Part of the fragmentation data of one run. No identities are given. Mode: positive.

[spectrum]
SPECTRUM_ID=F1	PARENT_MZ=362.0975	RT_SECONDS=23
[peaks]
'85.0279' '11'
'97.0290' '7'
'101.0215' '7'
'127.0378' '53'
'145.0486' '16'
'155.0256' '10'
'158.9939' '8'
'161.0289' '7'
'163.0615' '13'
'177.0070' '10'
'182.0318' '15'
'185.0457' '31'
'191.0402' '23'
'200.0459' '9'
'203.0527' '100'
'219.0199' '11'
'261.0247' '19'
'279.0386' '19'

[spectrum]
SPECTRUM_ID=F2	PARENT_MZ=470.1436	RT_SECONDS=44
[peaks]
'181.0331' '7'
'181.0717' '100'
'182.0773' '13'
'237.0284' '5'
'255.0394' '6'
'273.0486' '33'
'293.0625' '5'
'297.0536' '4'
'399.0852' '5'
'417.0980' '23'
'418.1014' '7'
'423.1106' '6'

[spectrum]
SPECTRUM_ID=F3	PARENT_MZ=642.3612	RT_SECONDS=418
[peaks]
'122.0601' '13'
'152.0699' '27'
'188.0914' '44'
'206.1040' '11'
'220.0377' '7'
'286.9860' '5'
'294.0733' '6'
'339.2895' '100'
'340.2905' '23'
'341.2923' '5'
'463.2196' '6'
'540.3085' '14'
'558.3174' '50'
'559.3212' '10'
'570.3161' '4'
'588.3314' '5'
'606.3405' '7'
'607.3582' '5'

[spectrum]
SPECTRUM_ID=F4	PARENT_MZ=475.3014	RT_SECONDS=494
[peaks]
'251.0461' '84'
'252.0480' '9'
'307.1107' '93'
'308.1104' '25'
'325.1205' '4'
'363.1719' '100'
'364.1755' '25'
'419.2349' '10'
'473.3461' '5'

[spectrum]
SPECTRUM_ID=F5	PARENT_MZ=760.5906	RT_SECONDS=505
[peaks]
'184.0738' '100'
'185.0764' '7'
'496.3443' '4'
'500.3940' '13'
'574.5001' '4'
'760.6020' '42'

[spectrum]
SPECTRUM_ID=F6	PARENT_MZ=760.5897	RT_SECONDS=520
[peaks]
'184.0727' '100'
'365.1111' '4'
'496.3610' '5'
'500.3944' '15'
'573.4866' '4'
'671.5197' '5'

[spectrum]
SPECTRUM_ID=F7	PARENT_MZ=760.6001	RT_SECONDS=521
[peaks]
'184.0732' '100'
'185.0760' '5'
'236.1470' '6'
'500.3925' '10'
'758.5903' '5'
'760.6095' '30'

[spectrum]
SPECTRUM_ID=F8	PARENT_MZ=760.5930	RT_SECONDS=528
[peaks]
'184.0731' '100'
'236.1503' '6'
'496.3620' '8'
'500.3962' '13'
'503.4153' '4'

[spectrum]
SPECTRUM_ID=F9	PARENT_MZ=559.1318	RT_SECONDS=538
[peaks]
'223.0627' '8'
'224.0660' '2'
'225.0432' '5'
'227.0404' '4'
'268.9919' '2'
'282.0538' '3'
'285.0110' '2'
'286.0085' '2'
'287.0059' '6'
'299.0616' '7'
'300.0609' '6'
'301.0587' '5'
'355.0718' '5'
'356.0778' '2'
'357.0686' '8'
'358.0721' '4'
'359.0681' '2'
'559.1299' '100'

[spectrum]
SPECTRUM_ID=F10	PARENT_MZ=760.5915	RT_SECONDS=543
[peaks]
'184.0728' '100'
'185.0772' '7'
'236.1517' '4'
'496.3631' '6'
'498.3807' '5'
'500.3931' '11'
'502.4065' '6'
'671.5195' '6'
'758.5900' '8'
'760.6005' '30'

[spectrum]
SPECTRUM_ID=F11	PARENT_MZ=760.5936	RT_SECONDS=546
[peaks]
'184.0729' '100'
'185.0760' '6'
'236.1497' '6'
'496.3560' '6'
'498.3770' '8'
'500.3940' '11'
'502.4066' '9'
'671.5286' '5'
'760.6027' '29'

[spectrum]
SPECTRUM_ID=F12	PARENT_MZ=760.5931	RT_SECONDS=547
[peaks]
'184.0731' '100'
'185.0774' '7'
'236.1495' '4'
'496.3575' '6'
'498.3726' '6'
'500.3987' '10'
'502.4067' '6'
'671.5180' '6'
'758.5923' '6'

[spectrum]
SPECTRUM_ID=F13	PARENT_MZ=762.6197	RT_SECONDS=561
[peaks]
'184.0733' '100'
'185.0762' '5'
'236.1493' '8'
'353.2725' '5'
'496.3700' '4'
'500.3966' '9'
'502.4106' '8'
'760.5999' '13'
'762.6298' '42'

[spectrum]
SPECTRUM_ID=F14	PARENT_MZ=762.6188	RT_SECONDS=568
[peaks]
'184.0728' '100'
'185.0766' '5'
'236.1474' '5'
'353.2666' '7'
'496.3607' '5'
'498.3819' '7'
'500.3927' '7'
'502.4112' '10'
'760.5988' '24'
'762.6227' '54'

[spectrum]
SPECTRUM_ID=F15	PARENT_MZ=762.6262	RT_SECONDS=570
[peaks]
'184.0726' '100'
'185.0762' '11'
'236.1496' '5'
'498.3739' '4'
'500.3929' '16'
'502.4125' '6'
'760.6010' '14'
'762.6247' '57'

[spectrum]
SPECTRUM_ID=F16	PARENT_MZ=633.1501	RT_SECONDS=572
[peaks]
'223.0641' '12'
'224.0667' '5'
'225.0480' '6'
'227.0418' '4'
'285.0089' '7'
'286.0121' '4'
'287.0089' '7'
'299.0633' '9'
'300.0603' '7'
'301.0600' '11'
'355.0681' '11'
'356.0702' '10'
'357.0683' '24'
'358.0667' '5'
'359.0313' '4'
'361.0255' '5'
'373.0993' '6'
'633.1504' '100'

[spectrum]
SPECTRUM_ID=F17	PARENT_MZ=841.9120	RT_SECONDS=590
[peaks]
'117.0893' '6'
'184.0757' '5'
'186.1262' '4'
'438.2904' '11'
'467.3062' '8'
'496.3286' '6'
'496.8327' '6'
'505.3390' '5'
'525.3555' '6'
'554.3738' '6'
'554.8732' '4'
'577.5219' '9'
'578.5231' '47'
'579.5268' '14'
'583.3904' '4'
'612.9266' '5'
'795.5418' '4'
'841.9168' '100'

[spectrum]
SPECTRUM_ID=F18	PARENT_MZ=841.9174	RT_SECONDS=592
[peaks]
'115.0751' '5'
'233.1758' '5'
'389.2495' '5'
'409.2668' '9'
'438.2866' '9'
'467.3101' '12'
'467.8112' '5'
'496.3291' '7'
'505.3391' '5'
'525.3450' '9'
'525.8548' '6'
'577.5231' '14'
'578.5217' '58'
'579.5287' '13'
'583.3951' '5'
'641.4280' '5'
'737.4962' '6'
'841.9142' '100'

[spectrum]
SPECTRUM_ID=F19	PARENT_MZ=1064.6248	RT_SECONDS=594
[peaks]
'152.0686' '4'
'220.0366' '14'
'466.1319' '5'
'599.5039' '100'
'600.5067' '41'
'601.5106' '9'
'818.5325' '15'
'819.5372' '7'
'1064.6310' '6'

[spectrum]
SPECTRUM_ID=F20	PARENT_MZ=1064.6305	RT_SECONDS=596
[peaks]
'220.0359' '13'
'466.1294' '7'
'599.5029' '100'
'600.5052' '40'
'601.5087' '7'
'818.5360' '15'
'819.5400' '7'
'848.5433' '5'
'1064.6259' '5'

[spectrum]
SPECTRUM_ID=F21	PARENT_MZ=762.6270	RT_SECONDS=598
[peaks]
'184.0723' '89'
'185.0791' '6'
'236.1486' '9'
'496.3619' '5'
'498.3812' '12'
'500.3965' '23'
'501.4004' '10'
'502.4095' '15'
'672.5233' '5'
'760.5969' '12'
'762.6248' '100'

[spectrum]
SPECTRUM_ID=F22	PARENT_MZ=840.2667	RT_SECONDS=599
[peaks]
'175.1305' '5'
'239.2336' '5'
'409.2720' '5'
'438.2894' '7'
'447.2905' '5'
'467.3075' '10'
'467.8092' '6'
'496.3283' '6'
'505.3352' '6'
'525.3476' '6'
'554.3765' '11'
'577.5200' '100'
'578.5231' '46'
'579.5251' '11'
'583.3878' '6'
'612.4102' '6'
'641.4290' '6'
'795.5453' '6'

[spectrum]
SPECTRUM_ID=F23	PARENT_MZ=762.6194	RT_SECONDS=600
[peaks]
'184.0737' '94'
'185.0784' '6'
'236.1510' '11'
'498.3818' '9'
'499.3779' '4'
'500.3924' '19'
'501.3931' '7'
'502.4094' '11'
'760.5941' '14'
'762.6257' '100'

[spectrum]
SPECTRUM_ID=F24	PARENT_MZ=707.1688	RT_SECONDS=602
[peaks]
'223.0644' '6'
'224.0633' '3'
'225.0575' '5'
'285.0073' '4'
'287.0110' '4'
'299.0602' '7'
'301.0595' '8'
'355.0704' '9'
'356.0731' '11'
'357.0678' '15'
'358.0666' '4'
'359.0280' '5'
'361.0253' '7'
'430.0923' '3'
'431.0851' '4'
'472.3627' '4'
'474.3765' '9'
'707.1689' '100'

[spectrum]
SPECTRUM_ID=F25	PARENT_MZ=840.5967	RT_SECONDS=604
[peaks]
'215.1440' '8'
'265.2531' '8'
'409.2686' '10'
'438.2884' '13'
'447.2946' '12'
'467.3074' '18'
'467.8092' '11'
'496.3296' '15'
'496.8305' '11'
'505.3353' '9'
'525.3478' '14'
'554.3755' '9'
'577.5179' '100'
'578.5216' '55'
'583.3983' '11'
'612.4209' '8'
'641.4328' '11'
'795.5436' '10'

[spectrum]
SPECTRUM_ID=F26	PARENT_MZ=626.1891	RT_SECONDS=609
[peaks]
'540.0091' '4'
'541.0093' '12'
'622.0319' '8'
'623.0319' '100'
'624.0326' '22'

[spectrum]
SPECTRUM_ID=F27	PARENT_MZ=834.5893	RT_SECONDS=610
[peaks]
'117.0904' '34'
'380.2485' '34'
'409.2678' '50'
'438.2887' '81'
'447.2924' '32'
'467.3111' '68'
'467.8110' '36'
'496.3326' '82'
'496.8331' '36'
'525.3488' '59'
'525.8538' '42'
'554.3716' '41'
'554.8698' '33'
'563.3737' '31'
'577.5193' '100'
'578.5258' '33'
'583.3898' '44'
'641.4384' '35'

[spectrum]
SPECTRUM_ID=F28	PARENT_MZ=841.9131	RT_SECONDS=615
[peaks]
'117.0897' '4'
'186.1240' '3'
'351.2220' '3'
'380.2485' '3'
'409.2628' '6'
'438.2874' '7'
'438.7882' '4'
'447.2925' '4'
'467.3086' '4'
'467.8092' '3'
'496.3260' '5'
'525.3491' '6'
'554.3716' '5'
'554.8755' '3'
'578.5235' '5'
'583.3933' '5'
'795.5463' '3'
'841.9146' '100'

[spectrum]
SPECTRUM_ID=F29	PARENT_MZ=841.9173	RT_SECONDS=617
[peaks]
'117.0912' '5'
'186.1228' '3'
'380.2415' '4'
'409.2663' '4'
'438.2896' '6'
'447.2931' '4'
'467.3073' '5'
'496.3302' '7'
'525.3493' '5'
'525.8533' '3'
'554.3730' '5'
'554.8758' '3'
'578.5204' '5'
'583.3914' '4'
'612.4088' '3'
'679.4602' '3'
'795.5430' '4'
'841.9143' '100'

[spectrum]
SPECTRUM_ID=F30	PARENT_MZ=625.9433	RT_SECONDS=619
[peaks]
'540.0039' '7'
'541.0116' '9'
'622.0296' '27'
'623.0319' '100'
'624.0335' '19'

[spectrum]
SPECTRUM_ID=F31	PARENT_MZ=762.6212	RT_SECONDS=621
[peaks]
'184.0730' '42'
'185.0755' '3'
'236.1503' '7'
'284.8154' '3'
'480.3774' '4'
'496.3672' '3'
'498.3242' '2'
'498.3795' '18'
'499.3863' '4'
'500.3961' '24'
'501.4001' '6'
'502.4080' '9'
'503.4076' '2'
'575.4965' '2'
'672.5343' '2'
'760.6030' '9'
'762.6244' '100'

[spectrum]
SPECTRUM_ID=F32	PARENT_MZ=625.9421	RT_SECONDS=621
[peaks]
'541.0107' '8'
'622.0308' '22'
'623.0308' '100'
'624.0354' '16'

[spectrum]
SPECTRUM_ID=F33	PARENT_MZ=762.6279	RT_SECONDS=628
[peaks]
'184.0725' '38'
'185.0769' '3'
'236.1515' '8'
'480.3813' '3'
'482.3790' '5'
'497.3679' '3'
'498.3803' '17'
'500.3972' '19'
'502.4109' '8'
'760.5839' '5'
'762.6259' '100'

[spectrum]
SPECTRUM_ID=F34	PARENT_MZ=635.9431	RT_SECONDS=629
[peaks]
'438.2914' '42'
'447.2924' '54'
'467.3079' '100'
'496.8310' '38'
'612.4164' '41'
'633.4538' '67'

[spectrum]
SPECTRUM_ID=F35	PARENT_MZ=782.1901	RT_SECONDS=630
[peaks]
'184.0726' '28'
'223.0632' '5'
'225.0600' '5'
'286.0071' '5'
'299.0641' '8'
'300.0627' '5'
'301.0576' '8'
'355.0709' '11'
'356.0727' '10'
'357.0707' '15'
'358.0614' '6'
'359.0288' '6'
'360.0299' '5'
'361.0262' '6'
'371.0992' '4'
'373.0978' '8'
'374.0930' '4'
'782.1888' '100'

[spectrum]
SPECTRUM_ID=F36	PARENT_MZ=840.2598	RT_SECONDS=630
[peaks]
'157.1029' '40'
'175.1325' '63'
'186.1239' '44'
'380.7456' '42'
'389.2519' '41'
'438.2894' '44'
'447.2963' '58'
'467.3081' '100'
'496.3285' '43'
'554.3731' '64'
'577.5164' '84'
'578.5237' '42'
'583.3935' '57'
'612.4099' '41'
'641.4375' '42'
'679.4570' '45'
'737.5011' '53'
'795.5397' '46'

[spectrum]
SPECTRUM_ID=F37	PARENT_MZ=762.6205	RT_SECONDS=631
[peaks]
'184.0730' '31'
'236.1479' '6'
'498.3759' '13'
'499.3831' '4'
'500.3889' '19'
'501.3938' '5'
'502.4097' '10'
'575.5056' '3'
'760.5789' '3'
'762.6233' '100'

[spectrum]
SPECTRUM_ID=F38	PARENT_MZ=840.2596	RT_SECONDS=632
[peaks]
'157.1059' '42'
'175.1324' '51'
'409.2674' '53'
'438.2866' '88'
'467.3098' '97'
'467.8114' '95'
'496.3273' '76'
'525.3536' '84'
'525.8551' '65'
'554.3727' '100'
'554.8702' '43'
'577.5197' '75'
'583.3893' '90'
'583.8942' '65'
'612.4143' '48'
'621.4182' '41'
'641.4347' '51'
'795.5441' '42'

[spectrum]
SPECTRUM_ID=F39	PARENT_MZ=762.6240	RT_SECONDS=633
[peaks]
'184.0744' '35'
'236.1502' '4'
'498.3793' '10'
'500.3956' '21'
'501.4034' '5'
'502.4052' '13'
'575.4947' '5'
'760.6119' '10'
'762.6238' '100'

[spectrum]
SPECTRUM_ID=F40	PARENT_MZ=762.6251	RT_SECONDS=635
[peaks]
'184.0748' '31'
'236.1494' '8'
'498.3744' '10'
'500.3925' '19'
'501.4022' '6'
'502.4147' '8'
'575.5068' '5'
'759.5842' '6'
'760.5909' '7'
'762.6257' '100'

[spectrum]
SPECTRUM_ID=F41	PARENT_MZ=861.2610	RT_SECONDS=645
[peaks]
'157.1207' '3'
'409.2620' '3'
'438.2852' '5'
'447.2881' '4'
'467.3106' '5'
'467.8100' '5'
'496.3295' '7'
'525.3525' '5'
'525.8513' '4'
'554.8734' '5'
'563.3777' '4'
'583.3923' '3'
'583.8911' '4'
'612.4113' '4'
'612.9137' '4'
'670.9574' '3'
'853.5985' '4'
'861.2627' '100'

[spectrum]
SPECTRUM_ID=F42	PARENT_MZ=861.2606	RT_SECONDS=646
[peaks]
'117.0900' '4'
'157.1242' '5'
'175.1315' '4'
'233.1777' '3'
'409.2662' '8'
'409.7657' '4'
'438.2892' '6'
'467.3075' '10'
'467.8066' '4'
'496.3305' '9'
'525.3550' '7'
'554.3770' '8'
'583.3917' '4'
'612.4162' '4'
'641.9309' '4'
'841.9217' '5'
'853.5928' '5'
'861.2631' '100'

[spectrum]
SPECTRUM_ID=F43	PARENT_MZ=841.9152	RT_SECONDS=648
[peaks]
'108.0859' '4'
'117.0899' '7'
'175.1348' '4'
'186.1227' '3'
'233.1757' '4'
'389.2435' '5'
'409.2607' '4'
'438.2906' '4'
'438.7935' '3'
'467.3079' '6'
'467.8088' '4'
'496.3305' '6'
'525.3499' '5'
'554.3667' '4'
'554.8729' '3'
'583.3983' '3'
'795.5450' '4'
'841.9144' '100'

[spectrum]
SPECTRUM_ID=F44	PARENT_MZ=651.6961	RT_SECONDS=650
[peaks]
'157.1047' '4'
'447.2857' '5'
'467.3062' '9'
'496.8257' '5'
'554.3741' '4'
'554.8842' '4'
'613.4241' '4'
'648.4833' '5'
'648.7748' '5'
'649.4400' '9'
'651.6935' '100'

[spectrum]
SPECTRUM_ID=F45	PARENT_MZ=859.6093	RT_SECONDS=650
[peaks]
'157.1224' '36'
'409.2656' '86'
'438.2871' '100'
'438.7880' '44'
'447.2897' '42'
'467.3113' '95'
'496.3348' '96'
'496.8368' '35'
'505.3361' '51'
'525.3500' '52'
'525.8591' '37'
'554.3684' '48'
'583.3972' '66'
'583.8990' '35'
'612.4179' '69'
'641.4418' '49'
'641.9362' '52'
'853.5871' '46'

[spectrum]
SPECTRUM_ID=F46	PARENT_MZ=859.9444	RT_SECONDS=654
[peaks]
'175.1345' '34'
'342.2188' '34'
'380.2459' '37'
'409.2650' '58'
'438.2861' '70'
'447.2910' '42'
'467.3130' '100'
'496.3303' '74'
'496.8325' '43'
'525.3514' '71'
'525.8546' '64'
'554.3723' '64'
'554.8754' '33'
'583.3923' '79'
'583.8960' '65'
'612.4196' '52'
'737.5093' '38'
'795.5423' '50'

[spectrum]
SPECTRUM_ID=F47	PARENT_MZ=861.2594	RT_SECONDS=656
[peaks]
'186.1243' '4'
'409.2645' '4'
'409.7711' '3'
'438.2905' '5'
'467.3093' '7'
'496.3277' '6'
'496.8299' '3'
'525.3506' '6'
'554.3731' '5'
'583.3965' '4'
'583.8969' '4'
'612.4103' '3'
'679.4669' '3'
'737.5060' '3'
'857.2063' '3'
'858.2038' '10'
'859.2054' '7'
'861.2621' '100'

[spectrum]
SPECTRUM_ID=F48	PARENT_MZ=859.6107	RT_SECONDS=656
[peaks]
'409.2693' '16'
'438.2881' '10'
'438.7893' '11'
'467.3075' '12'
'467.8126' '11'
'496.3311' '18'
'496.8335' '7'
'525.3491' '12'
'525.8506' '11'
'554.3746' '11'
'554.8715' '8'
'612.4136' '8'
'612.9159' '10'
'641.4297' '10'
'795.5475' '8'
'853.5828' '9'
'856.2081' '79'
'857.2054' '100'

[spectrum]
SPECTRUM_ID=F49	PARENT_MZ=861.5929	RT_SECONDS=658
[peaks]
'186.1251' '4'
'380.2445' '4'
'409.2684' '5'
'438.2870' '10'
'467.3111' '8'
'496.3300' '7'
'496.8291' '5'
'525.3510' '8'
'525.8542' '4'
'554.3721' '6'
'554.8715' '4'
'583.3895' '6'
'583.8945' '4'
'612.4099' '6'
'853.5892' '4'
'858.2053' '7'
'859.2037' '6'
'861.5952' '100'

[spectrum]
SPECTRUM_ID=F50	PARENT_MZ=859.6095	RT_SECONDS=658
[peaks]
'186.1239' '48'
'409.2660' '67'
'409.7685' '42'
'438.2864' '59'
'438.7918' '37'
'467.3082' '73'
'467.8110' '46'
'496.3271' '66'
'496.8345' '57'
'525.3521' '72'
'554.3721' '71'
'554.8797' '44'
'583.3924' '42'
'583.8896' '45'
'612.4168' '46'
'795.5435' '50'
'856.2063' '63'
'857.2104' '100'

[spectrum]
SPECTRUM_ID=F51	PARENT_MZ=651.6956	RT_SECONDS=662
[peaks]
'380.2446' '3'
'389.2497' '4'
'409.2646' '9'
'409.7642' '3'
'438.2953' '8'
'467.3087' '6'
'467.8082' '5'
'496.3310' '5'
'525.3466' '5'
'554.3792' '5'
'612.4073' '3'
'612.9156' '3'
'621.4227' '3'
'641.4315' '4'
'648.4360' '3'
'649.4421' '3'
'649.4760' '3'
'651.6943' '100'

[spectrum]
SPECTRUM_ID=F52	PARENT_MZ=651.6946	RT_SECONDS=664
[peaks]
'380.2469' '4'
'389.2518' '6'
'409.2675' '5'
'438.2834' '7'
'447.2893' '3'
'467.3078' '3'
'467.8111' '5'
'496.3300' '6'
'496.8331' '4'
'505.3374' '3'
'525.3520' '3'
'525.8497' '3'
'554.3789' '4'
'583.3955' '5'
'583.8925' '4'
'612.4178' '5'
'612.9119' '3'
'651.6940' '100'

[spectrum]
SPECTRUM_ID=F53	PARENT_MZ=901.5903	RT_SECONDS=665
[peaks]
'290.0407' '6'
'308.0508' '5'
'326.0599' '22'
'475.2828' '5'
'591.3802' '5'
'598.4720' '4'
'601.5188' '19'
'603.5247' '4'
'649.4116' '4'
'695.4642' '4'
'841.9061' '5'
'860.9346' '4'
'861.2557' '7'
'899.1058' '4'
'901.5955' '100'

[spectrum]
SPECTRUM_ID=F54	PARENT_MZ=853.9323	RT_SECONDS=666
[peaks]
'117.0906' '45'
'175.1337' '41'
'380.2469' '50'
'389.2482' '41'
'409.2652' '84'
'438.2876' '86'
'438.7910' '46'
'447.2927' '49'
'467.3081' '82'
'467.8090' '45'
'496.3292' '94'
'496.8288' '50'
'525.3519' '70'
'525.8530' '59'
'554.3713' '100'
'554.8718' '44'
'583.3929' '52'
'612.4174' '62'

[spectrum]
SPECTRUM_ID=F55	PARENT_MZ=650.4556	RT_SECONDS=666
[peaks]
'371.2386' '31'
'380.2422' '42'
'380.7455' '35'
'389.2490' '32'
'409.2634' '55'
'409.7690' '46'
'438.2910' '50'
'467.3063' '88'
'525.3516' '100'
'554.3713' '58'
'554.8641' '43'
'555.3842' '30'
'563.3761' '33'
'583.3941' '69'
'612.4072' '85'
'613.4104' '35'
'621.4132' '29'
'641.9315' '30'

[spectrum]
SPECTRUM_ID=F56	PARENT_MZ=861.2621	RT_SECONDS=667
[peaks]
'380.2436' '2'
'409.2686' '4'
'438.2888' '4'
'438.7901' '2'
'467.3072' '6'
'496.3278' '5'
'496.8307' '4'
'525.3506' '4'
'554.3735' '5'
'554.8734' '3'
'583.3922' '5'
'583.8933' '3'
'612.4115' '3'
'641.4401' '3'
'670.9548' '2'
'795.5452' '3'
'853.5870' '3'
'861.2612' '100'

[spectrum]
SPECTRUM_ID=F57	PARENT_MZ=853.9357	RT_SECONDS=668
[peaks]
'117.0907' '53'
'175.1310' '35'
'409.2690' '54'
'438.2879' '89'
'438.7882' '40'
'447.2932' '51'
'467.3100' '76'
'467.8127' '40'
'496.3289' '100'
'496.8317' '36'
'525.3503' '68'
'554.3706' '69'
'554.8742' '46'
'583.3906' '51'
'583.8940' '39'
'612.4155' '45'
'641.4339' '35'
'670.4515' '36'

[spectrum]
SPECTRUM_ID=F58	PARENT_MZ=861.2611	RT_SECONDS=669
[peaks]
'380.2445' '3'
'409.2659' '3'
'409.7721' '3'
'438.2873' '5'
'467.3081' '5'
'467.8113' '4'
'496.3309' '5'
'496.8309' '3'
'525.3519' '5'
'525.8552' '3'
'554.3707' '5'
'554.8737' '3'
'583.3924' '3'
'583.8934' '3'
'612.4156' '4'
'641.4343' '3'
'853.5842' '3'
'861.2615' '100'

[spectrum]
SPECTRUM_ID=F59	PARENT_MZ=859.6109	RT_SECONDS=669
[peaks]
'186.1246' '37'
'380.2437' '49'
'409.2665' '57'
'438.2853' '67'
'438.7896' '38'
'467.3094' '86'
'467.8069' '49'
'496.3318' '100'
'496.8334' '40'
'525.3500' '93'
'525.8499' '41'
'554.3696' '76'
'554.8724' '47'
'583.3922' '59'
'583.8937' '43'
'641.4347' '54'
'795.5441' '44'
'853.5872' '44'

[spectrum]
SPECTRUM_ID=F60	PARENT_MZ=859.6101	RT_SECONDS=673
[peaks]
'380.2463' '50'
'409.2667' '58'
'438.2865' '87'
'438.7880' '48'
'467.3087' '100'
'467.8104' '64'
'496.3281' '77'
'496.8316' '51'
'525.3514' '98'
'525.8502' '71'
'554.3730' '69'
'554.8755' '44'
'583.3917' '67'
'612.4135' '64'
'612.9177' '48'
'641.4348' '53'
'737.5025' '43'
'853.5807' '44'

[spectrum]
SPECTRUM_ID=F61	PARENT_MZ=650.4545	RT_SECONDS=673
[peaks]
'351.2260' '45'
'380.2442' '49'
'389.2458' '40'
'409.2672' '80'
'409.7668' '48'
'438.2894' '98'
'447.2978' '58'
'467.3033' '84'
'467.8136' '40'
'496.3312' '92'
'496.8193' '48'
'525.3506' '75'
'526.3576' '36'
'554.3728' '100'
'563.3806' '42'
'583.3984' '81'
'612.4191' '45'
'641.9340' '47'

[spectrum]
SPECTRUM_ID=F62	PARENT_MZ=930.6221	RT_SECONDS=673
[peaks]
'87.0449' '4'
'200.1281' '3'
'475.2827' '3'
'533.3297' '4'
'591.3815' '3'
'603.5347' '4'
'707.4512' '3'
'765.5078' '3'
'823.5349' '3'
'861.2541' '3'
'928.1407' '3'
'928.6309' '5'
'930.6175' '100'

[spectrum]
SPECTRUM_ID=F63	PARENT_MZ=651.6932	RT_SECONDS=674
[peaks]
'351.2244' '2'
'380.2420' '3'
'409.2720' '3'
'409.7684' '3'
'438.2870' '6'
'438.7854' '3'
'467.3082' '6'
'467.8121' '2'
'496.3334' '4'
'496.8359' '3'
'525.3501' '5'
'525.8573' '3'
'554.3748' '3'
'612.4114' '3'
'612.9115' '3'
'621.4188' '2'
'641.4386' '3'
'651.6945' '100'

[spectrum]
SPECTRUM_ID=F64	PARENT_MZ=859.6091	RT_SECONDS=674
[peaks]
'175.1310' '47'
'409.2662' '78'
'438.2869' '72'
'438.7921' '44'
'447.2897' '46'
'467.3093' '96'
'467.8116' '52'
'496.3288' '100'
'496.8293' '45'
'525.3483' '83'
'525.8519' '47'
'554.3724' '80'
'554.8755' '49'
'583.3936' '68'
'583.8902' '45'
'612.4136' '52'
'795.5473' '46'
'853.5807' '53'

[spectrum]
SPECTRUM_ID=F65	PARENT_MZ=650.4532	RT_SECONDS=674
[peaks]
'409.2657' '32'
'409.7735' '32'
'438.2879' '79'
'438.7930' '35'
'447.2942' '32'
'467.3114' '78'
'467.8075' '37'
'496.3277' '43'
'525.3517' '59'
'525.8554' '42'
'554.3698' '100'
'554.8734' '46'
'555.3702' '27'
'583.3920' '69'
'583.8945' '58'
'612.4146' '42'
'612.9104' '32'
'641.4380' '29'

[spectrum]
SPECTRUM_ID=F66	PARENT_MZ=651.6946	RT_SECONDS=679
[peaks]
'409.2677' '5'
'438.2871' '4'
'438.7910' '3'
'447.2955' '3'
'467.3075' '6'
'467.8069' '3'
'496.3303' '3'
'525.3497' '6'
'525.8535' '3'
'554.3727' '7'
'554.8737' '3'
'583.3916' '3'
'612.9109' '2'
'641.4305' '3'
'648.0947' '3'
'648.4431' '4'
'648.7752' '2'
'651.6944' '100'

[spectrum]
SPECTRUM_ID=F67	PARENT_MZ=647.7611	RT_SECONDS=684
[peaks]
'351.2251' '41'
'380.2476' '56'
'389.2537' '37'
'409.2654' '68'
'409.7688' '27'
'438.2875' '54'
'438.7865' '27'
'447.2948' '41'
'467.3067' '66'
'467.8117' '32'
'496.3295' '62'
'496.8288' '33'
'525.3517' '55'
'554.3695' '46'
'583.3897' '62'
'612.4158' '31'
'621.4196' '28'
'647.7571' '100'

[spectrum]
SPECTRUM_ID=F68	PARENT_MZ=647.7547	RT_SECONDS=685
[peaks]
'351.2232' '24'
'380.2450' '41'
'409.2709' '39'
'409.7674' '27'
'438.2901' '53'
'438.7907' '28'
'447.2924' '28'
'467.3078' '51'
'467.8084' '29'
'496.3318' '56'
'496.8315' '24'
'525.3502' '54'
'525.8588' '22'
'554.3715' '52'
'583.3926' '43'
'583.8931' '32'
'612.4178' '25'
'647.7607' '100'

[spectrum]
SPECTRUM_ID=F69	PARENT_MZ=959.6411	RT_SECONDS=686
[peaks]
'475.2916' '5'
'533.3304' '4'
'603.5300' '5'
'604.5386' '5'
'707.4577' '6'
'823.5283' '4'
'860.9299' '4'
'861.2579' '7'
'861.6021' '5'
'881.5826' '5'
'959.6394' '100'

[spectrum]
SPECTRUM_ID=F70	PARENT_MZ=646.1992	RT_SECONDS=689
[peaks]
'342.2225' '31'
'380.2471' '46'
'389.2525' '33'
'409.2678' '100'
'409.7704' '34'
'435.2871' '33'
'438.2889' '89'
'447.2954' '58'
'467.3078' '68'
'496.3287' '54'
'496.8327' '50'
'505.3333' '42'
'525.3531' '71'
'525.8521' '60'
'554.3707' '56'
'554.8672' '36'
'583.3931' '56'
'612.4119' '37'

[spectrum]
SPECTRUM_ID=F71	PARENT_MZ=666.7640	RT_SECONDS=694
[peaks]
'311.2926' '9'
'475.2959' '7'
'622.0148' '8'
'651.4391' '31'
'651.6904' '27'
'651.9442' '24'
'652.0980' '8'
'652.1927' '10'
'666.7698' '100'

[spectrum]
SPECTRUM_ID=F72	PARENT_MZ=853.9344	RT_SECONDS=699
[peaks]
'351.2244' '31'
'380.2455' '40'
'389.2502' '38'
'409.2677' '56'
'438.2867' '88'
'447.2925' '33'
'467.3087' '100'
'467.8104' '44'
'496.3291' '76'
'496.8332' '40'
'525.3505' '85'
'554.3716' '55'
'554.8718' '36'
'583.3909' '64'
'583.8936' '31'
'612.4115' '55'
'641.4372' '31'
'795.5412' '31'

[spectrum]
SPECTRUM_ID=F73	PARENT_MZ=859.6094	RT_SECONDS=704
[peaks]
'380.2457' '38'
'409.2639' '79'
'438.2898' '100'
'467.3099' '79'
'496.3288' '73'
'496.8302' '38'
'525.3517' '81'
'525.8535' '42'
'554.3730' '72'
'554.8760' '47'
'583.3940' '54'
'583.8947' '38'
'612.4103' '41'
'641.4359' '41'
'670.4547' '48'
'737.5069' '37'
'795.5441' '39'
'853.5832' '47'

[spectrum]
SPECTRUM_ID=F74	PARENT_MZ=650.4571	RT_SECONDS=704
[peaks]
'351.2228' '44'
'380.2434' '64'
'389.2487' '53'
'409.7670' '40'
'438.2854' '94'
'447.2924' '64'
'467.3077' '100'
'493.3319' '40'
'496.3328' '86'
'505.3279' '40'
'525.3538' '86'
'525.8476' '79'
'554.3653' '78'
'554.8752' '40'
'583.3962' '71'
'583.8945' '46'
'621.4131' '51'
'647.7601' '59'

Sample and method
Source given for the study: food metagenome
Acquired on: maXis
Study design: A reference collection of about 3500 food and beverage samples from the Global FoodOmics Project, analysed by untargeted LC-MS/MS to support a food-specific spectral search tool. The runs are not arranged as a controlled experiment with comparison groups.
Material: food and beverage
Method: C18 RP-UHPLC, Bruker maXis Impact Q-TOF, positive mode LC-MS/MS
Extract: ethanol
Dataset: Global Foodomics dataset 3500
MassIVE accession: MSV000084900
